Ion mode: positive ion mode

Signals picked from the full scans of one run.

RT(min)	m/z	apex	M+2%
1.87	374.006	4.2e3	-
1.87	405.511	3.1e3	-
1.88	413.200	7.0e3	-
1.88	347.046	4.0e3	-
1.88	324.059	3.9e3	-
1.88	251.519	3.2e3	-
1.88	420.079	3.1e3	-
1.88	354.030	1.9e4	-
1.88	153.041	1.1e4	-
1.88	556.004	7.7e3	-
1.88	307.064	7.3e3	-
1.88	454.182	6.1e3	-
1.88	502.024	3.8e3	-
1.88	485.278	3.6e3	-
1.88	124.087	3.5e3	-
1.89	498.554	1.5e4	-
1.89	517.526	4.8e3	-
1.89	462.005	4.2e3	-
1.89	485.284	3.9e3	-
1.89	490.568	3.2e3	-
1.89	252.071	3.1e3	-
1.89	279.092	8.3e3	-
1.89	707.050	4.5e3	21
1.89	487.577	3.6e3	-
1.89	506.550	3.3e3	-
1.90	263.071	1.4e4	-
1.90	234.059	1.1e4	-
1.90	499.049	5.9e3	-
1.90	487.040	5.1e3	-
1.90	254.161	5.1e3	-
1.90	572.137	1.8e4	-
1.90	131.049	1.8e4	-
1.90	204.033	1.4e4	-
1.90	188.068	1.2e4	-
1.90	654.095	1.2e4	10
1.90	534.191	1.0e4	-
1.90	333.992	9.7e3	-
1.90	453.065	8.3e3	-
1.90	391.094	7.6e3	-
1.90	245.061	6.9e3	-
1.90	286.570	5.9e3	-
1.90	388.086	5.7e3	-
1.90	375.226	5.4e3	-
1.90	467.079	5.1e3	-
1.90	210.050	4.9e3	-
1.90	294.143	4.8e3	-
1.90	692.049	4.6e3	-
1.90	346.527	4.1e3	-
1.90	385.084	3.4e3	-
1.90	468.072	3.3e3	-
1.90	935.123	3.3e3	-
1.90	518.218	3.1e3	-
1.91	93.070	1.9e4	-
1.91	77.039	1.8e4	-
1.91	267.029	1.5e4	-
1.91	302.001	1.2e4	-
1.91	247.128	8.9e3	-
1.91	117.058	8.8e3	-
1.91	105.067	3.5e3	-
1.91	339.066	5.0e3	-
1.91	107.049	4.0e3	-
1.92	550.118	1.6e4	-
1.92	439.596	1.2e4	-
1.92	281.113	9.7e3	-
1.92	279.096	8.6e3	-
1.92	294.537	8.2e3	-
1.92	458.571	7.7e3	-
1.92	491.585	4.8e3	-
1.92	588.063	3.5e3	-
1.92	651.108	3.1e3	-
1.92	529.237	3.1e3	-
1.92	629.135	1.7e4	-
1.92	589.138	1.6e4	-
1.92	667.082	1.0e4	-
1.92	353.019	3.3e3	-
1.92	407.570	3.1e3	-
1.93	334.047	1.3e4	-
1.93	287.076	7.1e3	-
1.93	315.056	6.8e3	-
1.93	314.045	6.4e3	-
1.93	348.068	6.0e3	-
1.93	306.549	5.6e3	-
1.93	476.038	4.9e3	-
1.93	447.058	4.2e3	-
1.93	611.100	3.8e3	-
1.93	362.023	3.3e3	-
1.93	298.114	1.4e4	-
1.93	357.250	1.0e4	-
1.93	244.165	9.6e3	-
1.93	440.090	8.8e3	-
1.93	459.064	6.2e3	-
1.93	348.073	5.4e3	-
1.93	485.081	4.5e3	-
1.93	468.065	3.5e3	-
1.94	617.203	2.1e4	-
1.94	179.129	4.4e3	-
1.94	441.219	1.0e4	-
1.94	587.618	8.2e3	-
1.94	450.452	5.3e3	-
1.94	450.704	4.1e3	-
